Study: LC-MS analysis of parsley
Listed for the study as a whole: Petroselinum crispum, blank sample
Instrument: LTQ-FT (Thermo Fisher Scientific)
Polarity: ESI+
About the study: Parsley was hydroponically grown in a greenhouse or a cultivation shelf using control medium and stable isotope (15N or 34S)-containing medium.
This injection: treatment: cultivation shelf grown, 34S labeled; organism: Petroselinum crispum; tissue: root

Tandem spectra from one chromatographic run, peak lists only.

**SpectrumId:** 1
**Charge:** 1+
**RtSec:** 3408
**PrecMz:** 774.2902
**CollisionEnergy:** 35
m/z (Th) | Height [%]
:-: | :-:
756.338 | 100
627.304 | 48
742.237 | 37
738.274 | 30
595.281 | 26
724.252 | 26
638.221 | 24
271.093 | 24
645.297 | 23
755.639 | 15
699.339 | 13
433.108 | 12
613.354 | 11
720.326 | 11
609.310 | 9
577.398 | 8
612.606 | 5
626.608 | 5
274.229 | 4
591.331 | 4
644.404 | 3
447.193 | 2
272.021 | 2
434.147 | 2
611.258 | 2
542.241 | 2
573.351 | 2
509.964 | 2
//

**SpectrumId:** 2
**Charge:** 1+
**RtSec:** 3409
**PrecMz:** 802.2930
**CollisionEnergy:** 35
m/z (Th) | Height [%]
:-: | :-:
655.372 | 100
784.367 | 78
673.295 | 31
656.351 | 16
580.317 | 14
785.428 | 13
727.321 | 10
637.431 | 9
766.380 | 9
493.225 | 8
638.363 | 7
343.212 | 7
598.286 | 7
511.275 | 6
709.330 | 6
674.336 | 5
259.236 | 4
277.272 | 4
457.336 | 4
552.360 | 3
379.200 | 3
581.286 | 3
274.155 | 3
472.334 | 2
508.250 | 2
570.430 | 2
767.473 | 2
728.410 | 2
//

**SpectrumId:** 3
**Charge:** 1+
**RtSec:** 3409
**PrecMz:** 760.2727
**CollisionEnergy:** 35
m/z (Th) | Height [%]
:-: | :-:
742.358 | 100
613.277 | 92
724.412 | 68
741.696 | 18
595.293 | 18
631.290 | 17
685.422 | 6
567.412 | 6
723.264 | 3
528.208 | 3
510.110 | 3
630.266 | 2
667.449 | 2
433.285 | 2
594.675 | 2
666.626 | 1
684.487 | 1
492.408 | 1
//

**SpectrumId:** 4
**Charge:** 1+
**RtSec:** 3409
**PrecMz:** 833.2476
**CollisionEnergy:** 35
m/z (Th) | Height [%]
:-: | :-:
519.247 | 100
271.093 | 63
800.359 | 10
433.136 | 8
585.289 | 7
814.499 | 4
475.223 | 3
703.324 | 2
567.331 | 2
313.144 | 1
815.393 | 1
797.091 | 1
685.365 | 1
349.289 | 1
//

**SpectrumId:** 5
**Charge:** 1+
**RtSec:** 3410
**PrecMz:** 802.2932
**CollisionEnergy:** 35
m/z (Th) | Height [%]
:-: | :-:
655.281 | 100
784.486 | 75
673.398 | 24
580.345 | 16
766.426 | 11
783.486 | 10
637.432 | 10
493.375 | 9
638.398 | 7
672.515 | 7
598.246 | 7
709.316 | 6
727.518 | 6
343.310 | 6
511.281 | 6
259.189 | 5
457.355 | 4
379.075 | 4
570.386 | 4
277.280 | 4
552.400 | 3
726.795 | 3
653.667 | 3
579.497 | 3
765.613 | 3
274.191 | 2
636.477 | 2
740.565 | 2
//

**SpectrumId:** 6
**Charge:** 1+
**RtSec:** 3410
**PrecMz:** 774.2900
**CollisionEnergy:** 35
m/z (Th) | Height [%]
:-: | :-:
756.373 | 100
627.390 | 50
742.478 | 33
724.350 | 29
595.409 | 29
638.355 | 24
645.218 | 23
271.095 | 20
738.364 | 20
755.736 | 19
699.359 | 13
609.345 | 11
433.184 | 10
720.232 | 10
613.395 | 10
741.866 | 9
626.474 | 6
577.324 | 5
611.327 | 5
591.405 | 3
637.461 | 3
274.144 | 3
737.655 | 3
594.738 | 3
465.323 | 3
447.274 | 2
272.207 | 2
542.235 | 2
//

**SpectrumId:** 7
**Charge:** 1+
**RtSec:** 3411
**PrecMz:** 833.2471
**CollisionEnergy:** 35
m/z (Th) | Height [%]
:-: | :-:
519.185 | 100
271.070 | 66
433.128 | 9
800.393 | 9
585.280 | 6
815.454 | 3
814.467 | 2
703.382 | 2
475.243 | 2
501.300 | 2
567.259 | 2
685.294 | 2
313.176 | 1
801.351 | 1
//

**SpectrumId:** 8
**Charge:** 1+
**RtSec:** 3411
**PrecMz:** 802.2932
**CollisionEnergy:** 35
m/z (Th) | Height [%]
:-: | :-:
655.346 | 100
784.387 | 89
673.316 | 36
656.457 | 30
785.397 | 25
580.315 | 15
637.412 | 13
727.380 | 12
766.419 | 11
493.265 | 10
674.403 | 10
638.436 | 9
598.282 | 7
343.320 | 7
277.129 | 5
709.362 | 5
457.285 | 5
581.271 | 4
552.368 | 4
259.139 | 4
511.480 | 4
767.306 | 4
508.217 | 3
728.422 | 3
710.383 | 3
379.238 | 3
472.300 | 3
274.182 | 3
//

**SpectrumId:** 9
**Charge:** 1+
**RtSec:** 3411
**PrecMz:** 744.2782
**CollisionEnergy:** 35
m/z (Th) | Height [%]
:-: | :-:
726.335 | 100
597.320 | 54
725.544 | 15
614.334 | 14
615.411 | 13
596.405 | 7
669.374 | 4
651.358 | 4
668.335 | 4
613.447 | 3
579.268 | 3
451.164 | 2
494.395 | 2
708.427 | 2
446.239 | 2
512.359 | 2
445.196 | 2
595.349 | 1
433.177 | 1
//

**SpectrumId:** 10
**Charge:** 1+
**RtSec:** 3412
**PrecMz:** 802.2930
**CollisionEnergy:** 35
m/z (Th) | Height [%]
:-: | :-:
784.362 | 100
655.394 | 89
654.770 | 28
673.429 | 26
580.302 | 13
672.577 | 13
637.430 | 12
727.423 | 12
783.425 | 11
766.526 | 9
638.445 | 8
493.380 | 8
598.456 | 8
511.314 | 7
343.293 | 7
457.275 | 5
709.439 | 5
259.328 | 4
277.258 | 3
274.110 | 3
552.347 | 3
653.535 | 3
671.569 | 3
636.750 | 3
579.521 | 3
586.383 | 3
379.302 | 2
508.336 | 2
//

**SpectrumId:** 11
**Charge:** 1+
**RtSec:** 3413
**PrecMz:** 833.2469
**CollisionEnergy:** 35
m/z (Th) | Height [%]
:-: | :-:
519.151 | 100
271.087 | 64
433.206 | 10
800.320 | 6
585.302 | 5
814.341 | 3
703.318 | 3
815.320 | 3
567.339 | 2
475.215 | 2
313.087 | 1
349.234 | 1
561.142 | 1
671.361 | 1
685.444 | 1
//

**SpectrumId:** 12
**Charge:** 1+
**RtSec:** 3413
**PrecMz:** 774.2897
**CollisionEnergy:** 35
m/z (Th) | Height [%]
:-: | :-:
756.260 | 100
627.411 | 42
742.432 | 30
724.324 | 27
638.365 | 23
595.282 | 19
738.353 | 16
645.290 | 13
699.466 | 8
720.359 | 7
433.123 | 7
613.408 | 7
741.638 | 7
609.296 | 6
271.192 | 6
577.279 | 4
626.429 | 4
591.359 | 4
447.383 | 3
681.359 | 2
549.338 | 2
706.473 | 2
611.440 | 2
524.171 | 2
272.237 | 2
667.420 | 1
719.523 | 1
644.604 | 1
//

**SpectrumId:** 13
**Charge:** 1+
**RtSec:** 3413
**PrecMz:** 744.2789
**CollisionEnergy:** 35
m/z (Th) | Height [%]
:-: | :-:
726.338 | 100
597.328 | 52
725.543 | 15
614.407 | 13
615.351 | 9
596.573 | 9
613.563 | 5
669.410 | 4
651.342 | 4
494.371 | 3
668.426 | 3
451.312 | 3
579.421 | 3
512.399 | 2
445.180 | 2
446.232 | 2
708.417 | 2
511.516 | 1
417.395 | 1
//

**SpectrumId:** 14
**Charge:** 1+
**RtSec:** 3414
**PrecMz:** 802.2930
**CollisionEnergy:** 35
m/z (Th) | Height [%]
:-: | :-:
655.393 | 100
784.359 | 95
673.328 | 37
656.442 | 30
785.483 | 28
580.265 | 13
637.385 | 12
674.369 | 11
766.403 | 11
493.341 | 10
638.379 | 9
598.285 | 8
727.303 | 7
343.234 | 7
767.448 | 6
709.339 | 5
511.314 | 5
581.386 | 5
277.178 | 5
379.144 | 4
259.233 | 3
274.163 | 3
508.289 | 3
728.353 | 3
639.468 | 3
457.291 | 2
552.323 | 2
344.196 | 2
//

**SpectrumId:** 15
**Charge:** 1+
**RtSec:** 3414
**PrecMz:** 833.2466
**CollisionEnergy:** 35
m/z (Th) | Height [%]
:-: | :-:
519.163 | 100
271.094 | 66
433.189 | 10
585.307 | 6
800.303 | 5
475.250 | 3
815.479 | 2
814.538 | 2
703.354 | 2
313.200 | 1
685.329 | 1
367.226 | 1
501.292 | 1
567.404 | 1
//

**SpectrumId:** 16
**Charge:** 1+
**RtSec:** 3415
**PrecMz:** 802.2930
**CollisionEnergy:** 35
m/z (Th) | Height [%]
:-: | :-:
655.317 | 100
784.406 | 87
673.469 | 28
672.315 | 13
580.345 | 12
783.456 | 12
766.424 | 11
637.360 | 10
727.355 | 9
493.262 | 9
343.235 | 8
709.451 | 6
598.399 | 5
638.416 | 5
259.153 | 5
552.384 | 4
379.138 | 4
508.211 | 3
274.221 | 3
511.438 | 3
457.296 | 3
653.789 | 2
671.418 | 2
570.374 | 2
472.335 | 2
529.260 | 2
681.432 | 1
636.307 | 1
//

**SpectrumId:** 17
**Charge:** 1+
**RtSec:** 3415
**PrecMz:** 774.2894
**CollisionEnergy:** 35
m/z (Th) | Height [%]
:-: | :-:
756.333 | 100
627.489 | 40
742.401 | 39
724.434 | 26
638.275 | 24
738.370 | 23
595.221 | 22
645.403 | 18
609.378 | 14
755.680 | 12
699.245 | 10
271.166 | 9
613.362 | 8
626.736 | 7
720.344 | 6
577.390 | 5
644.587 | 4
723.755 | 4
433.184 | 3
542.221 | 3
741.389 | 3
274.087 | 3
573.286 | 2
667.338 | 2
447.320 | 2
591.412 | 2
681.226 | 2
706.527 | 2
//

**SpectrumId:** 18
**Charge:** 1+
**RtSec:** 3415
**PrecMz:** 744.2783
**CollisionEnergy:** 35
m/z (Th) | Height [%]
:-: | :-:
726.363 | 100
597.338 | 55
725.486 | 16
615.333 | 12
614.377 | 11
596.503 | 9
668.447 | 4
651.345 | 4
613.621 | 4
451.221 | 3
494.339 | 3
579.316 | 3
669.365 | 2
512.377 | 2
446.250 | 2
708.462 | 2
595.448 | 1
445.272 | 1
//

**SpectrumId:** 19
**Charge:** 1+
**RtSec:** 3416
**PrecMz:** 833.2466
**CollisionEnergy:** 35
m/z (Th) | Height [%]
:-: | :-:
519.219 | 100
271.066 | 63
520.276 | 14
433.191 | 10
585.327 | 6
272.105 | 5
475.223 | 3
815.290 | 3
313.121 | 1
501.198 | 1
801.388 | 1
586.179 | 1
705.287 | 1
816.382 | 1
687.412 | 1
//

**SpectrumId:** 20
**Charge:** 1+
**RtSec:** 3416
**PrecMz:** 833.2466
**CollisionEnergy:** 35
m/z (Th) | Height [%]
:-: | :-:
519.275 | 100
271.104 | 62
433.187 | 7
585.343 | 5
800.306 | 4
703.309 | 3
814.368 | 3
349.178 | 2
475.109 | 2
501.263 | 2
815.436 | 2
313.200 | 2
367.205 | 1
671.444 | 1
567.216 | 1
684.916 | 1
//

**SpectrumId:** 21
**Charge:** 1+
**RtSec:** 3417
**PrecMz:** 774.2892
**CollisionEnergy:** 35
m/z (Th) | Height [%]
:-: | :-:
756.319 | 100
742.315 | 50
627.350 | 46
724.367 | 37
638.402 | 21
595.383 | 21
645.366 | 19
755.647 | 19
738.471 | 15
699.397 | 13
609.388 | 12
613.248 | 11
271.182 | 10
626.621 | 7
720.197 | 7
433.185 | 6
737.868 | 4
637.753 | 3
573.315 | 3
577.388 | 3
741.317 | 3
667.526 | 3
591.440 | 2
594.719 | 2
512.399 | 2
447.415 | 2
343.345 | 2
274.089 | 2
//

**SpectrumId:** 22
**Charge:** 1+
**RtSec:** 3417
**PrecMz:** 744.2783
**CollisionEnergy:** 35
m/z (Th) | Height [%]
:-: | :-:
726.349 | 100
597.499 | 37
596.899 | 22
725.503 | 14
614.387 | 9
615.418 | 8
651.363 | 5
494.180 | 4
669.398 | 4
451.277 | 3
613.341 | 2
668.369 | 2
579.378 | 2
708.311 | 2
512.316 | 1
595.346 | 1
446.302 | 1
//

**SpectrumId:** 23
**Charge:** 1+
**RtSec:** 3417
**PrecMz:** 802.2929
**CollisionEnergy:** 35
m/z (Th) | Height [%]
:-: | :-:
655.421 | 100
784.429 | 94
673.416 | 33
783.522 | 18
654.552 | 17
672.301 | 17
766.432 | 15
580.407 | 12
637.393 | 11
511.259 | 9
598.284 | 8
727.357 | 8
343.272 | 7
709.417 | 7
638.432 | 6
493.467 | 5
671.263 | 5
636.723 | 4
552.299 | 4
277.187 | 4
726.398 | 4
457.306 | 4
379.267 | 3
472.299 | 3
259.306 | 3
597.285 | 3
274.101 | 3
529.318 | 3
//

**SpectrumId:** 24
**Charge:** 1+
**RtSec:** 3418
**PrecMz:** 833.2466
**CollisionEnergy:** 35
m/z (Th) | Height [%]
:-: | :-:
519.183 | 100
271.074 | 59
520.231 | 16
433.257 | 8
272.147 | 7
585.286 | 5
475.286 | 3
816.300 | 2
501.230 | 2
434.245 | 2
815.283 | 2
313.141 | 1
586.411 | 1
747.229 | 1
801.436 | 1
704.488 | 1
//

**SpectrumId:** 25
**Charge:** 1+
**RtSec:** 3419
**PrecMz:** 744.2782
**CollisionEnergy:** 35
m/z (Th) | Height [%]
:-: | :-:
726.344 | 100
597.369 | 52
725.516 | 18
615.276 | 10
596.572 | 10
614.308 | 9
669.406 | 3
651.521 | 3
451.289 | 3
668.366 | 2
494.464 | 2
579.421 | 2
512.320 | 2
595.652 | 2
650.876 | 1
417.316 | 1
708.399 | 1
446.273 | 1
//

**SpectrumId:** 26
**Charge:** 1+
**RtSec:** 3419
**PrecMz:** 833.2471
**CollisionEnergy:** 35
m/z (Th) | Height [%]
:-: | :-:
519.207 | 100
271.108 | 62
433.185 | 9
585.329 | 6
800.422 | 5
703.321 | 4
814.490 | 4
815.478 | 3
671.286 | 2
475.260 | 2
567.340 | 2
501.183 | 1
313.240 | 1
349.325 | 1
685.568 | 1
801.504 | 1
//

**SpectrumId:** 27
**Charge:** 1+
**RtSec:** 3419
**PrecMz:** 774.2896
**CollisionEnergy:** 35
m/z (Th) | Height [%]
:-: | :-:
756.325 | 100
627.361 | 50
742.216 | 37
724.298 | 33
645.421 | 16
595.292 | 16
755.699 | 15
738.404 | 13
638.416 | 11
699.487 | 11
609.382 | 10
626.716 | 6
720.219 | 6
613.330 | 5
681.440 | 4
591.203 | 4
271.118 | 3
542.279 | 3
644.647 | 3
573.287 | 2
698.313 | 2
637.700 | 2
737.608 | 2
433.113 | 2
649.219 | 2
577.396 | 2
274.218 | 2
272.185 | 2
//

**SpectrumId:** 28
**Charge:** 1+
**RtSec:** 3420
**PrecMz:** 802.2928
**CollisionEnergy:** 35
m/z (Th) | Height [%]
:-: | :-:
784.460 | 100
655.370 | 99
673.473 | 35
672.417 | 32
783.340 | 18
654.438 | 15
766.478 | 15
580.347 | 14
637.416 | 14
727.474 | 11
671.622 | 10
493.408 | 9
598.230 | 7
511.219 | 7
638.473 | 7
343.340 | 6
277.208 | 6
709.333 | 5
597.226 | 5
274.101 | 4
552.308 | 4
508.215 | 4
379.043 | 4
726.418 | 4
472.234 | 3
529.261 | 2
596.609 | 2
457.294 | 2
//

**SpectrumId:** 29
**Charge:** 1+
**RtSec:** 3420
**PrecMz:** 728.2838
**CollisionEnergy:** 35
m/z (Th) | Height [%]
:-: | :-:
419.246 | 100
581.474 | 11
710.388 | 8
610.348 | 7
301.289 | 6
599.413 | 5
598.595 | 4
420.294 | 3
653.396 | 3
455.391 | 2
309.985 | 2
580.697 | 1
709.432 | 1
275.204 | 1
//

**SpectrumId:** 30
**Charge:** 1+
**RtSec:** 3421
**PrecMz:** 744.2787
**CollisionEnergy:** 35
m/z (Th) | Height [%]
:-: | :-:
726.347 | 100
597.309 | 56
725.491 | 21
615.280 | 11
596.522 | 9
614.350 | 7
651.450 | 5
494.229 | 4
451.253 | 3
595.639 | 2
512.236 | 2
669.360 | 2
579.346 | 2
668.438 | 2
613.574 | 1
417.325 | 1
708.416 | 1
//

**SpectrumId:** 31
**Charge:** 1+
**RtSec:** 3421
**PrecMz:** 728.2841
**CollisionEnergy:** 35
m/z (Th) | Height [%]
:-: | :-:
419.254 | 100
581.343 | 12
610.331 | 7
599.349 | 6
301.238 | 6
710.385 | 4
420.318 | 3
653.364 | 2
455.362 | 2
598.395 | 1
//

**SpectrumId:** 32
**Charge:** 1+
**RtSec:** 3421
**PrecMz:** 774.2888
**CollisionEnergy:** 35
m/z (Th) | Height [%]
:-: | :-:
756.380 | 100
627.320 | 51
742.429 | 36
724.366 | 24
755.686 | 22
638.202 | 16
645.355 | 15
738.252 | 14
595.303 | 12
609.400 | 11
699.516 | 9
720.337 | 6
626.699 | 6
681.370 | 5
271.108 | 4
591.350 | 4
577.214 | 4
613.323 | 3
741.358 | 3
447.117 | 3
433.240 | 2
573.314 | 2
644.318 | 2
274.150 | 2
419.153 | 2
702.435 | 1
567.538 | 1
524.355 | 1
//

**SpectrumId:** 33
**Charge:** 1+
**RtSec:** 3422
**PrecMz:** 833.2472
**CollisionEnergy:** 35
m/z (Th) | Height [%]
:-: | :-:
519.258 | 100
271.085 | 63
433.162 | 8
585.369 | 7
815.449 | 5
814.512 | 5
800.341 | 4
703.242 | 4
475.197 | 3
685.521 | 2
671.484 | 2
567.301 | 1
313.377 | 1
704.385 | 1
801.119 | 1
//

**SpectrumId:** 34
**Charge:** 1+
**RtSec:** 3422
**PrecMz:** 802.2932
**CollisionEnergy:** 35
m/z (Th) | Height [%]
:-: | :-:
784.417 | 100
655.424 | 91
673.314 | 39
672.310 | 27
580.384 | 13
766.429 | 13
654.445 | 13
783.283 | 11
637.330 | 11
343.250 | 8
493.387 | 7
727.379 | 7
709.367 | 7
638.405 | 7
671.281 | 7
511.333 | 6
472.279 | 5
598.205 | 5
379.264 | 5
277.180 | 5
457.213 | 3
597.374 | 3
508.156 | 3
653.326 | 3
552.377 | 3
274.155 | 3
611.441 | 2
765.713 | 2
//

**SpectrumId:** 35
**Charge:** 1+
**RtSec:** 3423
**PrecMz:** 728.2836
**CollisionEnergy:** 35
m/z (Th) | Height [%]
:-: | :-:
419.344 | 100
581.359 | 11
610.441 | 6
301.320 | 6
599.266 | 5
653.340 | 3
420.368 | 3
710.408 | 2
598.619 | 1
310.151 | 1
//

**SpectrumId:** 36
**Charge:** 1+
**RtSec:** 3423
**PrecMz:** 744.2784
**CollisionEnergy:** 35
m/z (Th) | Height [%]
:-: | :-:
726.336 | 100
597.428 | 52
725.479 | 27
596.589 | 15
615.354 | 10
614.345 | 7
651.441 | 4
494.278 | 4
669.417 | 3
579.268 | 2
451.370 | 2
668.435 | 2
512.498 | 2
595.366 | 2
613.570 | 1
707.334 | 1
//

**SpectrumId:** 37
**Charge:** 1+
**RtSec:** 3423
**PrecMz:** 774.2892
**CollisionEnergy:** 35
m/z (Th) | Height [%]
:-: | :-:
756.350 | 100
627.327 | 63
742.440 | 21
638.326 | 17
609.299 | 15
645.249 | 12
724.380 | 12
755.606 | 11
738.399 | 10
595.355 | 8
699.450 | 8
681.407 | 6
637.671 | 5
720.410 | 5
271.168 | 4
741.782 | 4
613.330 | 4
433.008 | 3
577.454 | 3
591.398 | 3
723.715 | 3
737.543 | 2
509.361 | 2
573.362 | 2
719.769 | 1
706.279 | 1
567.399 | 1
576.617 | 1
//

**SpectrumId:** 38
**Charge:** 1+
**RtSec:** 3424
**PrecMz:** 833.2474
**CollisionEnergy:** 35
m/z (Th) | Height [%]
:-: | :-:
519.165 | 100
271.104 | 68
433.247 | 8
703.339 | 8
585.361 | 7
814.428 | 6
800.420 | 6
815.341 | 6
475.194 | 5
801.448 | 3
671.459 | 3
704.331 | 2
685.336 | 2
501.393 | 1
367.078 | 1
313.172 | 1
393.374 | 1
686.544 | 1
//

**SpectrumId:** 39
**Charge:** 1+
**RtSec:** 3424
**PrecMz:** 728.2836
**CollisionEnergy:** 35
m/z (Th) | Height [%]
:-: | :-:
419.304 | 100
581.337 | 12
420.308 | 9
610.353 | 7
599.223 | 6
301.233 | 4
653.290 | 3
710.440 | 2
582.337 | 1
611.426 | 1
//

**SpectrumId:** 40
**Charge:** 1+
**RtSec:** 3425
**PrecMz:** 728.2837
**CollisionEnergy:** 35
m/z (Th) | Height [%]
:-: | :-:
419.314 | 100
581.304 | 12
610.350 | 7
599.217 | 6
301.240 | 6
653.341 | 4
420.434 | 2
710.492 | 2
310.081 | 1
//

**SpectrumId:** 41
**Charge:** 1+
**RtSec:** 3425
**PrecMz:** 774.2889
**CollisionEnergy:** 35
m/z (Th) | Height [%]
:-: | :-:
756.469 | 100
627.487 | 59
755.865 | 38
609.268 | 27
742.482 | 21
638.502 | 19
724.275 | 18
626.810 | 16
645.451 | 12
738.363 | 12
699.334 | 11
637.842 | 10
720.153 | 7
681.429 | 6
595.374 | 6
591.459 | 5
741.859 | 5
419.073 | 4
433.235 | 3
613.406 | 3
573.312 | 3
644.657 | 3
542.312 | 2
271.159 | 2
612.692 | 2
274.046 | 2
737.554 | 1
397.159 | 1
//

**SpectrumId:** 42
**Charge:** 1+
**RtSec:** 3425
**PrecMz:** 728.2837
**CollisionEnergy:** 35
m/z (Th) | Height [%]
:-: | :-:
419.334 | 100
581.346 | 11
610.368 | 8
420.338 | 7
599.261 | 6
301.233 | 5
653.324 | 3
710.395 | 2
582.502 | 1
//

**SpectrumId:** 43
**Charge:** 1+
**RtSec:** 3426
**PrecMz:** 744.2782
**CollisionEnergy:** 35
m/z (Th) | Height [%]
:-: | :-:
726.347 | 100
597.370 | 52
725.346 | 16
596.561 | 13
615.476 | 10
614.327 | 8
651.275 | 4
494.312 | 3
451.393 | 3
579.390 | 2
669.526 | 2
613.677 | 2
668.503 | 1
595.401 | 1
512.388 | 1
707.859 | 1
708.541 | 1
//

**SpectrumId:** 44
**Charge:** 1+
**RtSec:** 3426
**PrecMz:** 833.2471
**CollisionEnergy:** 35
m/z (Th) | Height [%]
:-: | :-:
519.203 | 100
271.116 | 69
433.219 | 8
800.252 | 6
703.386 | 6
585.330 | 6
815.109 | 4
685.183 | 3
313.182 | 3
747.279 | 3
814.378 | 3
801.316 | 3
475.177 | 3
796.611 | 2
628.351 | 2
704.476 | 2
549.459 | 2
501.222 | 2
815.756 | 1
520.170 | 1
671.494 | 1
349.286 | 1
//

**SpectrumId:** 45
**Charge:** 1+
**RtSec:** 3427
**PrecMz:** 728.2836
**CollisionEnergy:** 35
m/z (Th) | Height [%]
:-: | :-:
419.288 | 100
581.353 | 11
610.405 | 7
301.196 | 5
599.364 | 5
653.269 | 3
420.307 | 2
710.332 | 1
//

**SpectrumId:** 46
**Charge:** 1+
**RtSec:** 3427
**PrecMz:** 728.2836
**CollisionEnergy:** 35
m/z (Th) | Height [%]
:-: | :-:
419.307 | 100
581.355 | 12
420.351 | 10
610.347 | 8
599.201 | 7
301.241 | 5
653.305 | 3
582.447 | 2
710.378 | 1
310.256 | 1
//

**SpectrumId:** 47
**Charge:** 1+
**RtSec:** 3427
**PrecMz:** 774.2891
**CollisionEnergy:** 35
m/z (Th) | Height [%]
:-: | :-:
756.297 | 100
627.306 | 71
742.335 | 29
638.442 | 21
609.398 | 16
645.371 | 15
724.351 | 11
738.343 | 10
699.424 | 8
595.304 | 6
637.751 | 6
755.269 | 6
681.347 | 5
720.288 | 5
613.393 | 4
591.361 | 2
741.295 | 2
271.247 | 2
419.217 | 2
596.198 | 2
577.342 | 1
509.336 | 1
737.514 | 1
572.993 | 1
484.355 | 1
644.161 | 1
433.132 | 1
449.351 | 1
//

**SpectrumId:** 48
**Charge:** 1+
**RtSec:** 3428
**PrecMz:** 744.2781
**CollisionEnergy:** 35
m/z (Th) | Height [%]
:-: | :-:
726.405 | 100
597.439 | 50
725.454 | 30
596.576 | 17
615.288 | 14
614.422 | 12
651.351 | 4
494.192 | 4
669.485 | 3
613.797 | 3
579.367 | 3
668.440 | 3
451.332 | 2
708.464 | 2
595.447 | 2
512.330 | 2
650.466 | 1
417.272 | 1
667.543 | 1
341.251 | 1
699.477 | 1
434.247 | 1
//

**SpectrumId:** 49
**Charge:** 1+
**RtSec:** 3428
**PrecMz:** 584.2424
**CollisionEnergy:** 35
m/z (Th) | Height [%]
:-: | :-:
566.375 | 100
414.187 | 13
509.260 | 11
404.258 | 11
565.512 | 10
437.332 | 5
455.236 | 3
275.193 | 3
396.102 | 2
285.212 | 2
548.414 | 2
322.023 | 2
419.208 | 2
429.293 | 1
357.134 | 1
491.406 | 1
386.357 | 1
193.090 | 1
//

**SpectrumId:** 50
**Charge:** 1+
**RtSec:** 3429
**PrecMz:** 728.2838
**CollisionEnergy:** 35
m/z (Th) | Height [%]
:-: | :-:
419.294 | 100
581.342 | 13
610.390 | 7
301.214 | 6
599.242 | 5
653.325 | 3
420.296 | 3
310.233 | 1
598.359 | 1
//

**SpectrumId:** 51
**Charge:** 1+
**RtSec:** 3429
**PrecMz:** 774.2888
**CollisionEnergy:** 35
m/z (Th) | Height [%]
:-: | :-:
756.360 | 100
627.258 | 70
742.235 | 46
638.337 | 35
755.749 | 22
609.286 | 21
724.255 | 17
645.366 | 13
738.226 | 13
595.276 | 9
699.417 | 9
591.349 | 6
720.416 | 6
613.291 | 5
681.498 | 5
577.413 | 3
433.322 | 3
271.187 | 3
419.296 | 2
573.486 | 2
542.079 | 2
719.761 | 2
698.638 | 1
509.276 | 1
663.466 | 1
415.265 | 1
465.294 | 1
274.204 | 1
//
